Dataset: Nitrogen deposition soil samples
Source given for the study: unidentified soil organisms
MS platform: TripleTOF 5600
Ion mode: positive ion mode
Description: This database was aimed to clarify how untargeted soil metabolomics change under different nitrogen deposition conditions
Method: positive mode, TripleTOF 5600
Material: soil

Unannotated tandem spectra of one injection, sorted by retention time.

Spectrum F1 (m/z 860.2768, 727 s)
#Ion m/z | Abundance
46.0687 | 6
158.1548 | 8
195.0356 | 16
648.6553 | 19
666.6621 | 27
701.6129 | 12
724.5872 | 15
724.6069 | 5
775.2916 | 7
860.2740 | 100

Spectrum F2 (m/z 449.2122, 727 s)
#Ion m/z | Abundance
46.0672 | 19
86.1007 | 100
119.0481 | 40
163.0752 | 10
195.0374 | 23
268.0015 | 13
329.1987 | 11
356.0712 | 15
372.2177 | 16
386.3422 | 16

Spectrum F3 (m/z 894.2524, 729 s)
#Ion m/z | Abundance
80.0510 | 100
163.0718 | 6
195.0317 | 7
384.3294 | 19
401.3477 | 5
575.5206 | 12
708.6246 | 6
724.6116 | 81
894.2403 | 7

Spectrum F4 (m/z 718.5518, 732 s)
#Ion m/z | Abundance
355.3005 | 5
384.3262 | 44
401.3519 | 36
665.5936 | 100
683.6070 | 24
701.6153 | 49
718.5558 | 5

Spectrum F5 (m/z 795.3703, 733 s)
#Ion m/z | Abundance
381.3926 | 6
795.3705 | 100

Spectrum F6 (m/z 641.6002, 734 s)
#Ion m/z | Abundance
105.0676 | 23
195.0393 | 18
358.3079 | 100
375.3310 | 49
386.3210 | 16
386.3438 | 49
403.3612 | 24
557.2354 | 25
557.2661 | 19
563.4516 | 19

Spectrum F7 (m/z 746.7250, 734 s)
#Ion m/z | Abundance
355.2989 | 4
384.3258 | 39
401.3521 | 33
665.5945 | 100
669.6185 | 5
683.6044 | 22
701.6168 | 55

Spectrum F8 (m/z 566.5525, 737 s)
#Ion m/z | Abundance
107.0506 | 8
145.0629 | 7
163.0781 | 16
195.0374 | 26
282.2827 | 100
300.2964 | 38
310.3106 | 86
328.3137 | 19
395.1818 | 20
566.5454 | 41

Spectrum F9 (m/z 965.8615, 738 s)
#Ion m/z | Abundance
384.3232 | 39
401.3411 | 18
646.6190 | 25
647.6143 | 14
647.6415 | 44
665.6005 | 100
920.8868 | 29
947.8477 | 34
947.8871 | 47
965.8593 | 58

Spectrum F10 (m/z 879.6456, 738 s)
#Ion m/z | Abundance
116.9685 | 6
195.0364 | 100
386.3352 | 7
530.2122 | 7
667.5906 | 5
667.6080 | 9
667.6268 | 12
685.6025 | 17
685.6605 | 6
879.6433 | 71

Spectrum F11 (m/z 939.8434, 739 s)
#Ion m/z | Abundance
384.3257 | 34
401.3502 | 32
639.5657 | 4
639.6000 | 12
665.5994 | 100
683.5752 | 4
683.6035 | 13
683.6312 | 5
921.8231 | 14
939.8445 | 78

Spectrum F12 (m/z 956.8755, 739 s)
#Ion m/z | Abundance
384.3260 | 16
401.3470 | 27
639.5475 | 4
639.5749 | 11
665.5905 | 76
683.6036 | 8
683.6350 | 4
921.8299 | 14
921.8729 | 6
939.8483 | 100

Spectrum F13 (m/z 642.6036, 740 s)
#Ion m/z | Abundance
282.2818 | 18
318.2816 | 31
360.3312 | 32
563.4316 | 22
563.4551 | 57
606.5664 | 29
624.5521 | 19
624.5808 | 41
624.6042 | 14
642.5967 | 100

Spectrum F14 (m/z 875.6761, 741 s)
#Ion m/z | Abundance
195.0346 | 14
381.3900 | 20
645.6219 | 100
663.6307 | 22
679.5403 | 19
679.5735 | 13
679.5909 | 8
681.6560 | 94
681.6904 | 5

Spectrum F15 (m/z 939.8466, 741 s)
#Ion m/z | Abundance
384.3250 | 20
401.3525 | 28
639.5760 | 6
645.6268 | 4
665.5937 | 100
666.6089 | 6
683.5874 | 13
683.6298 | 5
921.8261 | 13
921.8641 | 4

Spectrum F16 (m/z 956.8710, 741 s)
#Ion m/z | Abundance
384.3256 | 21
401.3536 | 30
665.5965 | 82
666.6235 | 11
683.5994 | 4
683.6256 | 6
921.8147 | 6
921.8671 | 13
939.8054 | 14
939.8522 | 100

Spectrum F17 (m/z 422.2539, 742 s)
#Ion m/z | Abundance
100.1078 | 15
105.0668 | 20
107.0476 | 42
121.0661 | 27
133.0633 | 99
147.0784 | 100
161.0605 | 39
181.0828 | 70
350.2443 | 22
422.2535 | 16

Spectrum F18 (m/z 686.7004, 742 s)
#Ion m/z | Abundance
105.0709 | 9
385.3289 | 5
386.3414 | 87
387.3438 | 8
403.3685 | 33
668.6080 | 14
669.6284 | 100
670.6254 | 6

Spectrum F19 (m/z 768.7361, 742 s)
#Ion m/z | Abundance
100.1123 | 16
386.3412 | 100
387.3365 | 6
403.3643 | 18
403.3888 | 6
509.4976 | 7
669.5967 | 9
669.6277 | 48
669.6544 | 6
768.7273 | 91

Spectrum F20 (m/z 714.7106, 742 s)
#Ion m/z | Abundance
105.0704 | 7
386.3402 | 91
403.3651 | 40
669.6237 | 100
696.6486 | 4

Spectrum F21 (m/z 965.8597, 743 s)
#Ion m/z | Abundance
384.3241 | 20
386.3455 | 36
401.3505 | 20
646.6183 | 9
647.6420 | 13
665.5960 | 100
670.6334 | 13
920.8682 | 10
947.8774 | 10
965.8635 | 71

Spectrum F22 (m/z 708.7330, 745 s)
#Ion m/z | Abundance
366.3764 | 9
383.3989 | 24
631.6621 | 3
649.6581 | 100
649.7053 | 3
691.6108 | 85
691.6652 | 4
706.3551 | 4

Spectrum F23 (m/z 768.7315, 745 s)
#Ion m/z | Abundance
100.1121 | 20
386.3398 | 100
403.3632 | 27
403.3907 | 6
669.6045 | 45
669.6437 | 48
728.7173 | 11

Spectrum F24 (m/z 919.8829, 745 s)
#Ion m/z | Abundance
100.1127 | 3
364.3570 | 4
381.3860 | 20
619.5931 | 5
645.6253 | 51
645.6647 | 19
663.6326 | 14
901.8213 | 6
901.8510 | 19
919.8815 | 100

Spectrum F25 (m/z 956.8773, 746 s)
#Ion m/z | Abundance
383.3986 | 14
384.3280 | 27
401.3528 | 23
639.5818 | 11
649.6593 | 7
665.5980 | 95
683.5989 | 13
921.8339 | 22
939.8445 | 100
956.8741 | 9

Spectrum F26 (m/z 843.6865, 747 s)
#Ion m/z | Abundance
116.9724 | 3
158.1562 | 3
195.0363 | 36
383.3991 | 8
615.4708 | 7
617.5101 | 5
649.6591 | 100
723.5912 | 21
723.6237 | 4

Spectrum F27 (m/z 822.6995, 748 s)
#Ion m/z | Abundance
122.0972 | 100
136.1126 | 3
384.3421 | 25
544.5020 | 13
665.6278 | 15
686.6387 | 15
701.6353 | 15

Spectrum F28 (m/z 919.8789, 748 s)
#Ion m/z | Abundance
381.3857 | 13
619.6225 | 3
645.6298 | 75
663.6318 | 15
919.8804 | 100

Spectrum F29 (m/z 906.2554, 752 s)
#Ion m/z | Abundance
207.0313 | 4
221.0845 | 11
266.9973 | 3
281.0503 | 13
295.1016 | 3
341.0179 | 18
355.0703 | 36
429.0876 | 46
503.1058 | 3
906.2593 | 100

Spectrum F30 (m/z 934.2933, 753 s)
#Ion m/z | Abundance
46.0686 | 6
345.1554 | 3
545.2686 | 4
723.6094 | 6
849.4634 | 7
866.7026 | 13
917.4012 | 6
917.4257 | 15
917.5986 | 4
934.2922 | 100

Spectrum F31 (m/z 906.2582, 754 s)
#Ion m/z | Abundance
207.0327 | 4
221.0841 | 11
281.0502 | 12
295.1012 | 4
341.0185 | 18
355.0703 | 35
415.0365 | 3
429.0886 | 47
503.1066 | 4
906.2574 | 100

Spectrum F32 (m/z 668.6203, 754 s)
#Ion m/z | Abundance
262.2495 | 11
263.2350 | 6
280.2645 | 14
370.3704 | 5
385.3330 | 6
386.3428 | 13
614.5667 | 7
632.5887 | 16
650.6050 | 72
668.6111 | 100

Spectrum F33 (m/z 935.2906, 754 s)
#Ion m/z | Abundance
46.0674 | 5
546.2615 | 27
935.2875 | 100

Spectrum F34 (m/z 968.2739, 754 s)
#Ion m/z | Abundance
80.0503 | 78
384.3335 | 18
386.3459 | 24
401.3539 | 30
403.3696 | 22
665.5984 | 20
667.6034 | 74
667.6377 | 18
668.6099 | 100
668.6310 | 21

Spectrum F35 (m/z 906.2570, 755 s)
#Ion m/z | Abundance
207.0331 | 4
221.0840 | 9
266.9985 | 3
281.0505 | 11
295.1024 | 3
341.0178 | 17
355.0695 | 33
429.0883 | 41
503.1063 | 4
906.2554 | 100

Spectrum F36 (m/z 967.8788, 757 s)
#Ion m/z | Abundance
384.3258 | 14
386.3430 | 15
401.3538 | 13
403.3671 | 12
667.6120 | 100
949.8669 | 19
967.8770 | 89

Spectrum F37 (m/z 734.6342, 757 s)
#Ion m/z | Abundance
384.3246 | 46
417.3454 | 32
663.5610 | 55
667.6091 | 51
681.5992 | 100
685.5876 | 27
717.3336 | 32
717.6007 | 78
717.6350 | 29
734.6279 | 42

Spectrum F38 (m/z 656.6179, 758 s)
#Ion m/z | Abundance
282.2753 | 33
300.2920 | 32
358.3103 | 15
401.3463 | 15
620.5801 | 17
620.6139 | 25
638.5967 | 83
638.6318 | 27
639.5790 | 28
656.6102 | 100

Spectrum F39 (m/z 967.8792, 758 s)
#Ion m/z | Abundance
384.3236 | 14
386.3408 | 17
401.3510 | 14
403.3681 | 14
667.6088 | 100
949.8596 | 16
967.8738 | 78

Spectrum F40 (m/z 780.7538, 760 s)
#Ion m/z | Abundance
100.1101 | 6
364.3647 | 9
381.3802 | 24
645.6315 | 100
645.6720 | 12
663.6350 | 20
663.6552 | 14
681.6205 | 8
681.6453 | 70
681.6743 | 35

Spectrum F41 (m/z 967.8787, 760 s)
#Ion m/z | Abundance
384.3255 | 11
386.3436 | 14
401.3527 | 15
403.3672 | 13
667.6139 | 100
949.8704 | 15
967.8784 | 88

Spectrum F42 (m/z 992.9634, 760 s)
#Ion m/z | Abundance
384.3320 | 42
386.3451 | 56
403.3694 | 19
647.6419 | 87
667.6124 | 55
667.6434 | 16
947.8712 | 15
947.9127 | 100
947.9526 | 30
967.8644 | 16

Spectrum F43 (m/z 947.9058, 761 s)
#Ion m/z | Abundance
381.3844 | 6
383.3991 | 5
647.6419 | 87
929.8972 | 12
947.9062 | 100

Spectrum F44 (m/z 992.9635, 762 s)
#Ion m/z | Abundance
383.3982 | 5
647.6396 | 51
929.8867 | 8
947.9017 | 100

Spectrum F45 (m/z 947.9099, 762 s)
#Ion m/z | Abundance
381.3821 | 5
383.4010 | 6
647.6419 | 89
929.8960 | 13
947.9062 | 100

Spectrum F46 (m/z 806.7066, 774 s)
#Ion m/z | Abundance
106.0829 | 16
122.0958 | 100
283.0172 | 15
384.3196 | 20
401.3483 | 12
665.6081 | 26
667.5991 | 22
701.6167 | 19
721.5771 | 14
789.5680 | 12

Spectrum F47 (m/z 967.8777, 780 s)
#Ion m/z | Abundance
384.3257 | 25
401.3507 | 28
665.5955 | 100
667.6096 | 8
683.6004 | 14
949.8684 | 17
967.8754 | 90

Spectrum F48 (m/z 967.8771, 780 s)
#Ion m/z | Abundance
384.3241 | 24
401.3510 | 27
665.5933 | 100
667.6118 | 7
683.6045 | 13
949.8617 | 18
967.8734 | 92

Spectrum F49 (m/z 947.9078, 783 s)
#Ion m/z | Abundance
364.3521 | 3
381.3821 | 11
645.6259 | 62
647.6375 | 9
663.6358 | 12
929.8965 | 10
947.9079 | 100

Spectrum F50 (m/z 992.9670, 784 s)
#Ion m/z | Abundance
645.6229 | 47
647.6384 | 4
663.6157 | 5
663.6445 | 7
929.8939 | 6
947.9103 | 100
992.9723 | 4

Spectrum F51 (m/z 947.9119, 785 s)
#Ion m/z | Abundance
364.3539 | 2
381.3834 | 8
645.6250 | 64
647.6425 | 5
663.6357 | 14
929.9009 | 12
947.9073 | 100

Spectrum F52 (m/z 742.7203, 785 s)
#Ion m/z | Abundance
384.3190 | 33
386.3446 | 42
414.3677 | 86
431.4010 | 24
647.6245 | 41
665.5839 | 35
665.6151 | 25
683.6572 | 58
697.6373 | 35
697.6630 | 100

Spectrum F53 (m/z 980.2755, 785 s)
#Ion m/z | Abundance
221.0848 | 8
266.9996 | 3
281.0507 | 20
295.1004 | 3
341.0182 | 9
355.0685 | 16
415.0359 | 5
429.0881 | 25
503.1027 | 19
980.2748 | 100

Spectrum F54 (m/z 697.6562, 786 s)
#Ion m/z | Abundance
105.0715 | 10
386.3409 | 67
403.3615 | 17
414.3731 | 56
431.4045 | 31
620.6285 | 12
638.6019 | 14
643.6002 | 12
661.6138 | 23
697.6523 | 100

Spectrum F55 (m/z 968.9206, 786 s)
#Ion m/z | Abundance
384.3293 | 20
385.3289 | 12
401.3530 | 24
402.3543 | 19
665.5961 | 34
666.5996 | 100
667.6075 | 16
668.6110 | 16
684.6087 | 9
950.8774 | 15

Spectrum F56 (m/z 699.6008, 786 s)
#Ion m/z | Abundance
382.2972 | 33
384.3246 | 24
399.3424 | 58
401.3446 | 44
404.3744 | 37
663.5731 | 100
663.6028 | 44
681.5872 | 73
681.6409 | 32
699.6044 | 100

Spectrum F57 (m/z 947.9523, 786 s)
#Ion m/z | Abundance
364.3566 | 5
381.3843 | 14
645.6273 | 100
647.6556 | 7
663.6392 | 23
929.8979 | 18

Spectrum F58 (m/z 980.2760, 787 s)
#Ion m/z | Abundance
221.0853 | 8
281.0516 | 19
341.0216 | 11
355.0698 | 20
415.0344 | 5
429.0883 | 26
503.1039 | 21
645.6270 | 5
947.8845 | 4
980.2787 | 100

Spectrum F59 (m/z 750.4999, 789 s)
#Ion m/z | Abundance
386.3280 | 5
621.4680 | 6
667.5768 | 9
669.5840 | 4
669.6239 | 14
671.6293 | 7
677.6942 | 18
687.6226 | 6
705.6376 | 5
750.4927 | 100

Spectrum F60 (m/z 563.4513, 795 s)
#Ion m/z | Abundance
155.0706 | 14
173.0806 | 23
174.0867 | 15
276.2331 | 83
318.2766 | 56
345.1470 | 15
346.1604 | 12
360.3276 | 94
546.2598 | 100
563.4548 | 95
